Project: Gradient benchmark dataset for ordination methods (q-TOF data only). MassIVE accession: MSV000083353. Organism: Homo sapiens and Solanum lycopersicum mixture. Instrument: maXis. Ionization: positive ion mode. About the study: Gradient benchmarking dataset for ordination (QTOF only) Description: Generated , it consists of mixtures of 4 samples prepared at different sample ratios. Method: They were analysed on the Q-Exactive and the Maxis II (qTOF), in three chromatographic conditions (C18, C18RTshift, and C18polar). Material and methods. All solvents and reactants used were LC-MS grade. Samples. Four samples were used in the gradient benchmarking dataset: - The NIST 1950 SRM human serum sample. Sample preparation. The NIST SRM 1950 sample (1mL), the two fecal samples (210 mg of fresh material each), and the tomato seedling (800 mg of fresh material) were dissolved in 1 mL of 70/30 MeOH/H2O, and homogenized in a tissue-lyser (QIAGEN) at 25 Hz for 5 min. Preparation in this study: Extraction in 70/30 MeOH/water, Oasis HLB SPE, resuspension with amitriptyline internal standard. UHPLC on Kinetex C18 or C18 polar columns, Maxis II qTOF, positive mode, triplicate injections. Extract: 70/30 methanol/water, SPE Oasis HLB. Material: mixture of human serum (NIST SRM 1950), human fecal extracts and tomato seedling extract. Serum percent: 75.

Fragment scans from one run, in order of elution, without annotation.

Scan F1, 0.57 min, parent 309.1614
Peak m/z  norm. int.
129.0261  16.54
173.0531  14.00
181.0500  100.00
225.0765  63.04
231.0652  49.46
260.0678  29.61
263.0731  11.91
274.0473  11.98
275.0923  71.00
276.0993  11.81

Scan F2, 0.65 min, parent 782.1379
Peak m/z  norm. int.
144.0805  100.00
145.0837  12.03
161.1066  7.83
622.0290  18.27
623.0325  3.09

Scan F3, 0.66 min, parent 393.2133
Peak m/z  norm. int.
149.0261  3.75
153.0203  4.39
179.0770  3.93
195.0428  4.14
223.0604  11.31
224.0622  4.11
247.0669  3.93
254.0642  3.38
391.1004  3.54
393.2097  100.00

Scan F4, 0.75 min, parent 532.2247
Peak m/z  norm. int.
217.0845  8.38
237.0888  8.94
265.0796  8.86
275.0893  9.48
325.1034  8.31
342.1049  12.61
350.9691  8.03
473.1457  100.00
474.1531  24.24
475.1390  12.26

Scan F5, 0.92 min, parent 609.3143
Peak m/z  norm. int.
102.0925  3.39
245.1085  3.47
269.0767  3.82
274.0349  3.47
343.1490  4.13
356.2039  4.36
439.0794  3.86
466.6926  3.74
591.1605  3.63
609.3093  100.00

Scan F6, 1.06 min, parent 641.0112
Peak m/z  norm. int.
435.9976  5.28
517.9763  7.02
518.0089  6.01
542.0017  8.35
562.0186  8.63
582.0120  12.99
602.0265  100.00
603.0351  16.15
618.9752  5.23
622.0280  5.78

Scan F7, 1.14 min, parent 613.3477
Peak m/z  norm. int.
147.0726  80.73
188.0678  82.51
201.0531  81.62
227.0557  90.81
267.0551  100.00
307.1392  77.98
476.0182  100.00
493.8293  84.37
505.1892  79.77
602.0277  88.96

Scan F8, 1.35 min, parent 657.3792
Peak m/z  norm. int.
111.0136  49.70
133.0664  54.97
173.0676  63.14
250.7296  47.96
256.9210  50.86
273.2924  47.96
370.0439  59.64
432.9644  61.95
602.0236  73.08
654.3334  100.00

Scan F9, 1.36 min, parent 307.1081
Peak m/z  norm. int.
144.0786  10.06
190.9988  5.38
206.1020  5.85
216.8769  5.44
218.0332  5.68
261.0673  12.76
261.1035  100.00
262.1065  19.19
286.7892  5.38
307.1068  19.67

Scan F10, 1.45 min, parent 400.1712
Peak m/z  norm. int.
115.9600  58.25
116.9692  10.82
133.9707  34.96
221.1080  100.00
222.1119  25.83
247.1289  12.47
247.9353  11.97
269.9400  10.27
331.9578  10.02
373.9630  9.47

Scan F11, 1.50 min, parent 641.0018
Peak m/z  norm. int.
393.9668  10.09
455.9944  6.77
517.9987  8.83
538.0129  5.98
540.0013  7.38
582.0158  19.76
602.0215  100.00
603.0250  11.25
619.9543  6.54
641.0040  6.30

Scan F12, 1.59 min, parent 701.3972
Peak m/z  norm. int.
319.1901  8.76
356.0041  6.16
393.9803  6.16
396.3362  6.99
398.4684  6.37
543.9133  6.65
602.0239  6.85
622.0280  7.06
644.0227  37.60
701.3941  100.00

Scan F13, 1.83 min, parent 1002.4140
Peak m/z  norm. int.
101.0696  7.24
133.0621  14.86
136.0763  100.00
137.0796  15.19
181.0914  7.85
199.0684  12.05
226.1206  16.72
244.0976  13.93
978.5683  7.71
1002.4271  9.16

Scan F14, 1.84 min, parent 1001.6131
Peak m/z  norm. int.
91.0550  6.91
129.1042  9.36
133.0618  21.08
136.0752  100.00
137.0789  6.76
219.1400  7.48
226.1222  6.72
244.0907  8.17
292.1286  7.87
444.2404  7.10

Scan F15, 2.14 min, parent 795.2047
Peak m/z  norm. int.
110.0715  57.28
155.0796  11.20
263.1367  100.00
264.1419  14.98
310.1414  18.51
382.1806  12.05
421.1832  10.64
443.2048  11.94
729.9564  10.01
792.3438  9.77

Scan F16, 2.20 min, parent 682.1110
Peak m/z  norm. int.
110.0705  30.18
127.0872  13.57
155.0827  100.00
156.0863  21.06
254.1516  38.23
263.1399  66.16
310.1396  38.01
464.2145  23.36
492.2244  14.31
655.2939  14.70

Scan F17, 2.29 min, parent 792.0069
Peak m/z  norm. int.
110.0713  38.53
213.0883  10.36
263.1393  100.00
264.1406  11.27
310.1389  16.91
311.1340  12.09
464.2196  12.67
492.2184  10.37
527.7407  11.74
577.2739  10.00

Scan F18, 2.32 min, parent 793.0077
Peak m/z  norm. int.
110.0717  48.39
263.1402  100.00
264.1425  17.11
310.1398  18.14
311.1384  12.21
421.7000  8.91
464.2209  12.51
492.2267  11.50
527.7444  18.16
577.2764  11.18

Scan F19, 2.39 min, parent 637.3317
Peak m/z  norm. int.
343.1641  55.71
344.1717  100.00
345.1749  10.11
468.2545  5.85
469.2602  13.12
470.2625  5.88
512.2355  13.78
602.0126  10.68
633.8408  4.63
637.3227  27.05

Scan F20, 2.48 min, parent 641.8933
Peak m/z  norm. int.
177.1150  9.97
305.1566  11.28
437.2367  10.88
518.0064  16.98
539.9996  13.24
582.0215  21.45
601.9495  13.05
602.0209  100.00
603.0299  16.78
637.9874  13.11

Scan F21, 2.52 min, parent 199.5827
Peak m/z  norm. int.
113.1067  76.81
139.0554  68.80
140.0590  29.83
159.0243  30.15
177.0543  45.48
178.0643  29.71
183.0271  100.00
184.0333  49.68
187.0219  38.53
196.0752  39.92

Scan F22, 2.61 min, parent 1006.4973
Peak m/z  norm. int.
263.1382  100.00
367.2342  57.96
395.2293  69.58
400.2010  27.81
464.2178  30.52
563.2856  35.08
564.2803  20.98
808.8928  23.55
809.3806  27.59
1006.5018  56.20

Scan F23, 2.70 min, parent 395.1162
Peak m/z  norm. int.
133.0668  5.73
245.0454  23.74
257.0451  100.00
258.0479  16.26
269.0463  5.84
337.1986  7.21
339.2205  7.59
377.1036  31.52
378.1079  8.36
395.1215  6.57

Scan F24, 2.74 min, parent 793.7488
Peak m/z  norm. int.
169.1334  18.15
183.1497  39.55
213.0874  100.00
284.1254  33.86
285.1242  15.81
339.2032  48.27
425.1344  15.98
443.1437  16.93
514.1835  30.00
515.1820  16.98

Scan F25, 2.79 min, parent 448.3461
Peak m/z  norm. int.
147.1151  6.50
156.1033  8.91
161.1344  25.17
255.2106  19.92
273.2209  57.67
274.2269  9.08
383.2957  11.32
430.3332  100.00
431.3363  33.47
448.3433  19.58

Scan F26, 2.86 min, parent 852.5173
Peak m/z  norm. int.
89.0623  0.94
285.1409  1.54
288.0089  0.97
384.1463  0.95
434.7950  1.21
441.0957  1.09
622.0216  1.11
623.0478  1.20
655.1734  1.11
852.5060  100.00

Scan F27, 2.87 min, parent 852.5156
Peak m/z  norm. int.
86.0983  1.08
155.0692  1.19
156.0695  1.17
196.0530  1.27
225.0635  0.97
314.0698  1.17
622.0424  0.97
820.3395  0.96
824.0057  0.98
852.5084  100.00

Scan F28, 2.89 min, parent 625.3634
Peak m/z  norm. int.
393.9716  4.82
455.9887  3.12
468.2510  5.75
475.9954  3.87
477.9902  6.48
540.0093  15.65
541.0113  4.39
558.0181  5.40
622.0305  100.00
623.0342  32.76

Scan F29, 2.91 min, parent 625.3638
Peak m/z  norm. int.
393.9703  3.75
455.9873  2.73
468.2496  3.20
475.9948  3.47
477.9889  5.81
540.0054  14.23
541.0073  4.26
558.0149  4.78
622.0269  100.00
623.0297  32.03

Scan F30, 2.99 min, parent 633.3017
Peak m/z  norm. int.
345.1802  17.76
383.1252  38.84
401.1368  85.21
402.1403  26.95
470.2681  14.45
508.2104  100.00
509.2137  33.25
595.3429  13.32
622.0312  13.99
633.2972  44.85

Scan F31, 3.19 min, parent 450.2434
Peak m/z  norm. int.
250.1119  6.45
251.1177  7.83
265.1347  5.96
273.2195  5.19
310.1310  11.70
325.1556  100.00
326.1583  28.15
429.3170  5.29
430.3332  53.27
431.3316  21.13

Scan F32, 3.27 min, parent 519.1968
Peak m/z  norm. int.
233.1652  6.74
270.0614  7.68
285.0592  10.75
311.1967  7.68
367.1453  19.09
400.1599  11.21
473.1819  29.17
474.2009  13.49
475.2244  7.68
519.1928  100.00

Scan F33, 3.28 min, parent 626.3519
Peak m/z  norm. int.
477.9922  3.05
478.9927  6.11
540.0050  3.21
541.0102  13.37
542.0159  4.01
559.0192  5.50
622.0310  5.16
622.9578  4.41
623.0308  100.00
624.0349  35.23

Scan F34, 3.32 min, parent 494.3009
Peak m/z  norm. int.
149.1036  6.02
243.0832  8.63
334.0533  6.33
368.3282  9.69
396.3298  28.61
397.3274  6.21
414.3366  100.00
415.3430  45.43
434.1355  6.21
494.2940  34.57

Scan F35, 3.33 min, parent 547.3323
Peak m/z  norm. int.
225.1404  5.12
271.1455  12.65
272.1525  36.74
273.1555  9.90
297.1610  39.87
298.1671  100.00
299.1700  17.83
422.2441  50.78
423.2449  18.92
547.3302  43.04

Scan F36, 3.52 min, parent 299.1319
Peak m/z  norm. int.
105.0683  14.33
107.0507  100.00
108.0444  7.99
133.0656  80.47
145.0658  40.50
149.0581  7.82
245.1003  8.28
246.1030  7.00
248.0854  12.84
261.0878  8.15

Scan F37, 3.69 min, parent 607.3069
Peak m/z  norm. int.
148.0741  15.17
321.1593  35.57
322.1641  50.15
323.1707  43.14
446.2440  52.64
447.2457  36.13
448.2570  60.69
480.1305  22.73
571.3264  100.00
572.3269  27.12

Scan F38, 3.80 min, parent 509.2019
Peak m/z  norm. int.
133.0657  25.27
153.0569  13.40
165.0300  12.01
165.0545  100.00
166.0583  13.12
285.1138  34.08
303.1287  13.27
304.1238  12.99
345.1496  13.40
445.1546  13.76

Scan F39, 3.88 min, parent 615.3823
Peak m/z  norm. int.
129.0939  9.94
173.1342  10.91
227.1786  9.65
253.1954  10.02
257.1928  8.91
349.2855  9.98
367.2958  12.94
385.3097  100.00
386.3153  27.95
403.3207  9.28

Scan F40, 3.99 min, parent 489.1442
Peak m/z  norm. int.
255.2120  51.37
271.2061  37.95
273.2208  80.25
383.2925  43.17
412.3225  37.26
413.2618  50.24
430.3339  100.00
470.2891  72.73
472.3562  32.28
489.1419  50.47

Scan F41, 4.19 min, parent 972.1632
Peak m/z  norm. int.
138.0565  13.98
167.0381  15.19
186.0755  13.82
189.0870  18.08
204.0856  33.11
215.0557  15.23
217.0841  25.39
274.0925  100.00
275.0980  13.72
292.1060  17.87

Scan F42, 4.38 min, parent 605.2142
Peak m/z  norm. int.
126.0945  4.35
315.0497  13.55
316.0612  7.01
339.2158  5.91
406.0875  9.88
479.1171  7.12
480.1292  100.00
481.1304  25.07
603.1952  4.69
605.2053  7.48

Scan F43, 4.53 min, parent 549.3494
Peak m/z  norm. int.
187.1236  10.91
257.1618  35.42
285.1624  29.13
286.1590  10.03
299.1765  17.85
300.1823  97.90
301.1853  27.42
423.2448  11.29
424.2605  100.00
425.2607  38.01

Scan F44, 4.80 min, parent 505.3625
Peak m/z  norm. int.
199.1465  9.17
241.1685  12.29
255.1858  71.63
256.1937  100.00
257.1957  14.42
281.0932  8.77
299.0275  7.90
337.0352  8.04
380.2682  23.66
381.2691  14.88

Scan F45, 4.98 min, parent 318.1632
Peak m/z  norm. int.
107.0220  8.58
120.0771  9.92
165.0051  8.22
180.1017  100.00
181.1041  9.92
206.0472  19.35
224.0593  42.24
240.0567  13.61
242.0702  62.16
296.9122  7.73

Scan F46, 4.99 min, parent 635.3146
Peak m/z  norm. int.
331.1338  32.86
332.1365  12.41
349.1440  64.45
350.1448  26.71
367.1552  100.00
368.1585  16.25
385.1385  11.07
456.2155  35.23
510.2286  36.25
635.3063  16.41

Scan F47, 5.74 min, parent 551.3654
Peak m/z  norm. int.
95.0879  6.53
119.0859  8.22
136.1142  19.15
165.0880  7.24
180.1016  100.00
181.1061  24.65
213.9586  11.75
259.1778  12.73
300.1808  7.45
321.1658  7.18

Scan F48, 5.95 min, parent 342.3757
Peak m/z  norm. int.
105.0744  5.16
124.0837  4.39
131.0877  4.78
163.0762  9.03
184.2045  9.22
186.2221  20.28
202.2222  8.35
215.0593  4.44
240.2319  7.09
342.3714  100.00

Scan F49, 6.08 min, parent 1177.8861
Peak m/z  norm. int.
339.2691  6.43
357.2791  100.00
358.2830  25.34
359.2861  2.78
375.2899  16.24
376.2929  4.65
785.5920  8.26
786.5942  4.13

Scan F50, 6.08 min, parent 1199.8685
Peak m/z  norm. int.
415.2819  100.00
416.2854  26.20
417.2900  3.54
433.2937  7.25
807.5724  11.10
808.5758  5.34

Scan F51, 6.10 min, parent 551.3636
Peak m/z  norm. int.
124.0768  3.45
136.1125  24.52
137.1171  2.74
180.1024  100.00
181.1066  12.36
259.1810  17.25
260.1854  3.38
300.1869  2.74
301.1929  3.72
426.2745  4.24

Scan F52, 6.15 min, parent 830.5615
Peak m/z  norm. int.
198.0591  8.31
210.0775  8.09
216.0627  16.02
268.2664  8.54
299.2591  100.00
300.2577  10.31
379.2271  12.81
422.2690  16.97
440.2836  58.25
441.2811  21.62

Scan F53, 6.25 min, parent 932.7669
Peak m/z  norm. int.
187.1096  100.00
188.1082  18.42
290.0817  10.34
298.1358  11.49
316.1502  12.10
387.1404  14.45
473.2514  11.87
494.3189  17.91
500.2178  19.71
613.3039  12.74

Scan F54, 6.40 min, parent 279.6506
Peak m/z  norm. int.
104.1083  22.34
125.0008  42.70
136.9299  27.03
162.9464  13.64
172.9548  17.92
184.0750  100.00
190.9653  15.98
198.9674  16.67
216.9798  24.55
240.1022  36.55

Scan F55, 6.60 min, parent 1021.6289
Peak m/z  norm. int.
104.1080  16.54
184.0747  25.59
483.2485  8.36
502.3337  4.58
520.3425  100.00
521.3440  23.43
522.3483  4.09
542.3263  18.12
543.3283  6.49

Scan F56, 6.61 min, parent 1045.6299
Peak m/z  norm. int.
104.1082  26.68
184.0743  50.68
185.0769  9.83
483.2498  22.31
520.3420  100.00
521.3460  77.73
522.3489  37.50
523.3530  13.66
542.3237  31.45
543.3256  12.90

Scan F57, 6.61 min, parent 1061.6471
Peak m/z  norm. int.
104.1081  28.81
184.0753  2.77
483.2507  40.38
484.2552  10.06
520.3439  7.84
534.3575  3.24
542.3245  100.00
543.3284  28.15
544.3336  6.54
1061.6532  12.98

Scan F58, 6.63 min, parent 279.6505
Peak m/z  norm. int.
104.1080  45.75
112.9916  19.40
125.0019  23.77
136.9330  25.39
162.9488  19.82
172.9529  27.29
184.0751  100.00
190.9630  27.98
198.9689  23.01
216.9806  37.82

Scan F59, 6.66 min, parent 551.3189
Peak m/z  norm. int.
86.0988  12.32
104.1084  100.00
184.0742  51.03
240.1036  12.87
337.2792  12.54
343.1972  19.69
473.2026  19.62
479.1916  14.76
502.3361  22.91
526.3275  20.23

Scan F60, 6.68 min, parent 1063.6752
Peak m/z  norm. int.
104.1078  45.63
184.0750  64.36
483.2530  9.47
520.3438  100.00
521.3451  23.66
542.3267  10.02
544.3438  96.09
545.3468  23.41
566.3223  11.86
1063.6735  8.73

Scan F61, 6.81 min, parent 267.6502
Peak m/z  norm. int.
104.1092  23.52
125.0015  40.53
136.9309  22.60
162.9504  24.60
172.9527  32.45
184.0743  100.00
190.9638  35.21
198.9702  28.05
216.9794  39.84
240.0973  18.21

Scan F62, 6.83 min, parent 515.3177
Peak m/z  norm. int.
104.1066  11.25
125.0007  4.92
146.9832  72.17
184.0735  7.47
240.1028  19.64
257.2498  9.80
313.2764  100.00
314.2805  7.08
322.9673  4.82
459.2501  41.58

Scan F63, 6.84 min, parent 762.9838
Peak m/z  norm. int.
104.1081  71.92
146.9839  22.74
184.0752  72.56
240.0999  62.11
313.2758  100.00
459.2519  59.47
460.2529  21.26
515.3166  22.74
518.3233  40.28
658.2842  30.76

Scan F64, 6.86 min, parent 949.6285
Peak m/z  norm. int.
104.1077  37.23
120.0838  6.12
146.9888  6.79
175.1510  6.48
184.0743  100.00
313.2632  6.43
459.2544  8.64
496.3453  35.08
518.3296  18.36
570.2700  6.53

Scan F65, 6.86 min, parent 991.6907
Peak m/z  norm. int.
104.1095  11.15
113.0618  3.80
184.0752  100.00
185.0784  9.38
496.2109  3.98
496.3464  45.02
497.3572  10.19
498.3513  4.30
518.3289  11.04
542.3159  4.23

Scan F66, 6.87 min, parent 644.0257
Peak m/z  norm. int.
104.1090  9.09
203.0556  100.00
204.0603  10.33
240.0995  9.27
465.3731  49.78
466.3798  12.88
602.0233  12.26
621.9814  7.15
622.0310  26.51
644.0197  17.18

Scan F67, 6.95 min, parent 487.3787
Peak m/z  norm. int.
109.1039  6.82
137.0585  4.63
239.1325  10.76
257.1432  4.63
257.2479  4.77
275.1546  27.66
313.1742  4.72
313.2814  5.55
342.2279  4.68
487.3810  100.00

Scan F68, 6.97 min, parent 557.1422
Peak m/z  norm. int.
172.9568  18.80
190.9638  17.92
210.9695  33.72
228.9808  53.12
431.1901  37.26
449.2006  100.00
450.2022  17.92
467.2114  41.85
492.2414  22.60
540.0167  26.12

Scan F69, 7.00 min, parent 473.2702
Peak m/z  norm. int.
190.9651  12.56
195.0041  19.38
228.9812  13.83
255.2134  18.01
308.9448  29.69
313.2755  81.25
415.2211  13.42
433.2331  100.00
449.2013  40.06
467.2131  11.47

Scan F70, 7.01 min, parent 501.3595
Peak m/z  norm. int.
104.1050  6.60
167.9807  4.77
184.0731  7.20
203.0674  8.03
337.2699  15.39
437.2118  4.69
449.2058  5.20
498.2615  5.12
499.3434  15.23
501.3575  100.00

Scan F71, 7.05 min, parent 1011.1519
Peak m/z  norm. int.
104.1081  34.89
459.2511  40.70
460.2539  5.92
496.3421  5.11
510.3579  4.94
518.3250  100.00
519.3287  19.92
520.3315  2.31
926.5217  2.05

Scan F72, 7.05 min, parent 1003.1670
Peak m/z  norm. int.
104.1076  39.72
184.0739  31.35
459.2516  23.55
478.3324  6.83
496.3427  100.00
497.3473  32.40
498.3517  5.71
518.3249  67.04
519.3265  15.05
991.6714  10.29

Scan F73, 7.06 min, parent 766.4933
Peak m/z  norm. int.
104.1083  100.00
105.1108  9.57
184.0756  21.00
313.2753  9.80
459.2521  78.76
460.2553  22.23
478.3357  15.11
496.3462  12.05
518.3245  72.56
519.3298  22.09

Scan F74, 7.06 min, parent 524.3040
Peak m/z  norm. int.
104.1084  28.76
184.0748  100.00
256.0045  10.64
282.0117  8.59
313.2776  10.89
478.3319  39.82
479.3350  12.02
494.2344  11.07
496.2336  8.84
496.3386  16.92

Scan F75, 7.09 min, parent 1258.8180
Peak m/z  norm. int.
104.1078  100.00
459.2506  19.36
496.3410  16.22
510.3581  21.23
515.3175  14.54
518.3237  81.15
519.3282  20.50
1010.6470  23.33
1011.1544  21.86
1013.6525  28.96

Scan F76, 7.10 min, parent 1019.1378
Peak m/z  norm. int.
104.1083  44.60
184.0742  41.87
459.2498  10.98
460.2526  8.01
478.3307  8.62
496.3416  100.00
497.3459  28.00
518.3243  18.33
519.3259  21.44
520.3296  11.27

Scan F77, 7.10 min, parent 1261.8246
Peak m/z  norm. int.
104.1078  70.65
459.2526  19.87
496.3419  23.18
497.3499  6.58
510.3566  15.55
518.3242  100.00
519.3292  24.46
1011.1448  7.24
1013.6545  25.71
1014.6569  14.12

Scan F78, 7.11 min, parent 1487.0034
Peak m/z  norm. int.
104.1091  16.42
155.0700  6.67
184.0737  10.94
478.3326  6.87
496.3425  100.00
497.3472  22.99
498.3419  4.98
518.3211  25.78
991.6770  29.17
992.6760  17.26

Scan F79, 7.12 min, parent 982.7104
Peak m/z  norm. int.
104.1069  21.69
184.0743  19.52
459.2497  36.99
460.2524  5.57
478.3314  3.75
496.3409  53.96
497.3446  20.08
518.3238  100.00
519.3262  23.94
520.3247  4.75

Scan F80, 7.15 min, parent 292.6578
Peak m/z  norm. int.
104.1084  28.34
124.9998  21.23
136.9325  37.45
149.0099  19.01
172.9561  29.13
184.0738  100.00
190.9664  21.23
198.9698  24.54
216.9794  49.41
228.9771  23.46

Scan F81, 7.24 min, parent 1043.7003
Peak m/z  norm. int.
104.1076  16.88
105.1157  6.63
155.0697  11.58
184.0743  100.00
185.0849  7.06
272.1998  6.70
522.3589  25.88
523.3715  19.42
544.3409  19.06
804.3362  6.51

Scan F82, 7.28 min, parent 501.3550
Peak m/z  norm. int.
184.0805  5.88
185.0797  8.22
337.2734  28.15
339.2848  5.98
459.2546  7.02
460.2488  6.37
469.3719  7.77
470.3817  8.37
499.3783  30.32
501.3581  100.00

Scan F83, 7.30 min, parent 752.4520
Peak m/z  norm. int.
162.0257  16.30
165.0927  38.82
179.0497  57.08
180.0538  6.37
233.0599  34.62
245.0587  8.31
308.0922  100.00
309.0948  9.21
310.0903  5.70
428.3643  5.89

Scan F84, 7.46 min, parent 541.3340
Peak m/z  norm. int.
104.1073  42.75
146.9821  20.53
184.0740  9.39
216.9800  4.41
240.1018  5.49
339.2897  23.63
475.2124  9.84
485.2639  100.00
486.2655  5.43
504.3432  12.82

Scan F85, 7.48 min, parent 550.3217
Peak m/z  norm. int.
104.1086  31.13
184.0739  100.00
185.0784  12.07
258.0027  8.73
272.9962  10.60
339.2914  12.82
355.1987  8.29
475.2199  11.43
504.3432  19.81
520.2488  11.00

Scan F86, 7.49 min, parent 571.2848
Peak m/z  norm. int.
184.0737  100.00
192.1022  38.53
201.0534  22.73
310.1436  21.90
336.1601  17.47
338.1393  25.59
373.1043  26.88
458.1964  21.13
486.1904  43.77
487.1958  20.45

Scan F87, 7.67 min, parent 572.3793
Peak m/z  norm. int.
86.0963  3.79
104.1080  23.49
124.9981  3.01
184.0728  100.00
185.0771  9.91
258.1171  2.98
340.2669  2.88
389.3026  3.49
554.3676  3.52
572.3711  12.77

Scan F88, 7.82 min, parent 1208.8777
Peak m/z  norm. int.
415.2549  20.01
433.2626  29.83
451.2697  56.93
773.5403  14.14
791.5530  64.94
792.5529  48.02
809.5571  100.00
810.5549  48.14
811.5757  15.80
827.5582  26.73

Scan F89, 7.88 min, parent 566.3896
Peak m/z  norm. int.
146.0621  7.39
151.0709  2.51
165.0923  100.00
166.0955  12.71
177.0892  3.77
179.1083  3.59
191.1064  4.29
205.1246  6.77
427.3583  14.56
428.3597  5.22

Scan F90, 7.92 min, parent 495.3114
Peak m/z  norm. int.
95.0811  4.59
98.9849  43.55
155.0112  100.00
156.0144  3.52
165.0903  4.48
173.0221  12.03
184.0745  46.44
229.0449  5.96
258.1120  3.17
314.2785  3.26

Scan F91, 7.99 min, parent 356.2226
Peak m/z  norm. int.
115.0447  7.62
131.0489  17.15
135.0434  100.00
145.0620  10.80
166.9736  12.78
171.0803  8.21
187.0786  10.86
189.0925  8.08
255.1378  7.68
275.1551  19.01

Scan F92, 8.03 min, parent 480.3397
Peak m/z  norm. int.
149.0948  9.56
165.0882  7.07
239.1310  21.90
257.1427  45.73
275.1532  100.00
276.1545  21.29
277.1559  5.15
293.1646  13.44
298.1696  4.23
480.3461  4.87

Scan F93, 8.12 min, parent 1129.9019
Peak m/z  norm. int.
195.1380  3.88
209.1541  3.07
223.1699  3.06
249.1853  3.30
263.2017  3.06
323.2739  4.96
341.2841  14.71
342.2875  3.76
359.2946  100.00
360.2980  24.66

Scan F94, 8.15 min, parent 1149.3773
Peak m/z  norm. int.
263.1996  6.01
341.2809  9.19
357.2755  9.08
359.2952  88.87
360.2979  22.36
399.2874  100.00
400.2896  13.13
755.5240  33.35
756.5355  21.69
773.5364  16.26

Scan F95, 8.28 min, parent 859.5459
Peak m/z  norm. int.
181.0804  6.56
184.0720  10.00
203.1118  6.30
247.1313  6.04
357.8995  6.49
408.2597  6.23
537.0788  6.04
622.0309  10.71
838.0433  6.88
859.5435  100.00

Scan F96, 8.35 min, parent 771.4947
Peak m/z  norm. int.
112.0540  4.21
213.8034  4.21
357.2332  4.65
397.2705  27.03
398.2644  8.74
415.2799  16.00
416.2931  4.78
622.0426  5.55
675.7171  4.74
771.4892  100.00

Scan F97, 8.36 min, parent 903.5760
Peak m/z  norm. int.
199.0976  3.88
339.2695  4.70
380.2975  3.92
458.2712  3.92
469.0836  5.55
621.2516  4.08
761.4915  3.92
831.4860  5.11
844.1684  3.88
903.5685  100.00

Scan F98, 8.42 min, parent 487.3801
Peak m/z  norm. int.
217.1938  3.26
265.7245  2.65
342.3074  3.09
343.3072  4.36
413.2412  4.80
431.2522  7.72
447.2129  2.95
448.2254  2.56
449.2511  14.25
487.3761  100.00

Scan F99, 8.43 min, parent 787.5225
Peak m/z  norm. int.
413.2353  14.94
431.2483  40.77
432.2473  10.85
449.1675  4.01
449.2584  100.00
450.2621  23.93
451.2596  5.82
454.2606  4.01
785.4654  91.41
787.5156  66.75

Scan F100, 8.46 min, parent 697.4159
Peak m/z  norm. int.
184.0736  1.44
228.0608  1.07
271.1410  1.13
331.1768  1.08
341.2378  1.20
343.1927  1.37
431.2382  1.16
449.2629  2.65
639.4136  3.05
697.4114  100.00

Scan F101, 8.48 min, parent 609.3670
Peak m/z  norm. int.
165.0896  1.49
329.1837  1.76
394.7586  1.41
449.2667  1.38
484.2405  1.76
523.2524  1.64
524.2634  1.55
551.3595  6.74
552.3632  2.33
609.3599  100.00

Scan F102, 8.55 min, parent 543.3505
Peak m/z  norm. int.
104.1075  60.16
146.9821  16.48
184.0737  11.71
216.9810  5.54
341.3073  31.52
477.2238  5.65
487.2806  100.00
488.2862  6.58
506.3595  13.95
507.3663  4.59

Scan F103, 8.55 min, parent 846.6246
Peak m/z  norm. int.
104.1077  26.76
146.9822  3.72
341.3062  2.44
487.2797  79.79
488.2831  18.48
489.2842  5.02
546.2571  3.27
546.3539  100.00
547.3576  29.59
548.3652  5.28

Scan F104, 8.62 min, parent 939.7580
Peak m/z  norm. int.
339.2211  15.08
340.2241  3.38
357.2315  47.36
358.2349  9.05
375.2428  12.33
376.2453  2.21
639.4865  100.00
640.4894  38.92
641.4918  8.64

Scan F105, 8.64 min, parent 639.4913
Peak m/z  norm. int.
321.2101  12.12
339.2216  73.83
340.2266  13.04
357.2310  100.00
358.2359  15.19
375.2421  19.45
376.2440  4.18
380.2444  2.59
639.4874  9.65

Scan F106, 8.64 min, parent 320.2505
Peak m/z  norm. int.
110.9777  71.73
127.0045  84.13
137.0326  69.68
163.0858  66.21
177.1630  62.06
179.0225  61.38
245.1069  68.95
248.2492  66.21
255.1232  100.00
265.1458  87.60

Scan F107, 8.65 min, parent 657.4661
Peak m/z  norm. int.
189.0062  18.55
203.0238  25.54
271.0872  18.85
336.1788  20.25
337.1823  73.19
338.1837  16.02
339.1826  37.84
355.1925  100.00
356.1947  28.59
357.1913  23.11

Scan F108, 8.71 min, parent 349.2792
Peak m/z  norm. int.
110.0699  2.93
119.0858  3.26
123.0802  14.42
124.0820  2.91
145.1064  2.98
179.1429  100.00
180.1454  14.59
181.1503  2.23
275.1115  2.28
291.1727  2.32

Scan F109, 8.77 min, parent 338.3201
Peak m/z  norm. int.
98.9597  3.25
140.9822  2.63
149.1341  4.69
160.9903  2.63
254.2830  5.79
268.3022  100.00
269.3023  23.00
270.3032  4.58
310.3127  3.96
313.2090  3.08

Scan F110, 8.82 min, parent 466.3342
Peak m/z  norm. int.
112.1186  3.59
149.0964  3.32
155.0099  10.36
165.0916  15.55
294.3167  100.00
295.3196  15.43
312.3243  26.44
313.3359  5.89
392.2962  4.62
463.3000  5.74

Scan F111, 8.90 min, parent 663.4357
Peak m/z  norm. int.
165.0969  3.52
168.0814  2.98
180.0887  3.58
320.1469  3.25
362.0762  3.04
392.1447  2.92
509.2823  3.28
605.4203  6.77
622.0319  26.59
663.4287  100.00

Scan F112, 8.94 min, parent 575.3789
Peak m/z  norm. int.
175.1497  3.32
205.1670  3.32
253.0736  3.29
279.1680  3.80
332.9420  3.32
366.2110  3.16
430.2402  3.32
517.3669  15.14
518.3562  4.57
575.3768  100.00

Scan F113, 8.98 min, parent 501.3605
Peak m/z  norm. int.
191.1084  5.04
222.8594  4.74
223.0879  5.53
254.0295  5.38
289.0764  4.83
309.1718  5.53
443.3316  8.07
499.3378  6.98
499.3761  12.61
501.3557  100.00

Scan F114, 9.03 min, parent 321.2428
Peak m/z  norm. int.
149.9773  6.00
169.0170  6.26
175.0324  5.55
193.1264  9.00
215.0981  7.66
220.0965  6.38
233.1548  7.28
244.1243  5.81
259.0631  5.87
321.2387  100.00

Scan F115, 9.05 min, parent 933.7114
Peak m/z  norm. int.
337.2061  6.55
355.2162  27.39
356.2201  5.27
373.2273  8.33
635.4546  100.00
636.4582  39.38
637.4612  9.67

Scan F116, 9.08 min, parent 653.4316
Peak m/z  norm. int.
215.0576  30.15
271.0840  16.14
299.1137  12.83
353.1772  17.57
355.1814  12.84
371.1883  100.00
372.1909  19.38
373.1891  55.57
374.1911  17.58
375.1862  19.35

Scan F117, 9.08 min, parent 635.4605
Peak m/z  norm. int.
321.2391  2.39
337.2046  21.46
338.2086  5.19
355.2152  100.00
356.2202  15.42
357.2206  2.42
373.2261  35.55
374.2305  4.56
378.2321  2.98
635.4559  16.77

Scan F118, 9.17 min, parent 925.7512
Peak m/z  norm. int.
165.0931  100.00
166.0935  16.96
205.1250  7.55
293.2950  4.34
321.2410  5.47
445.3693  17.75
446.3653  5.33
484.3498  11.78
485.3521  9.89
922.0038  8.58
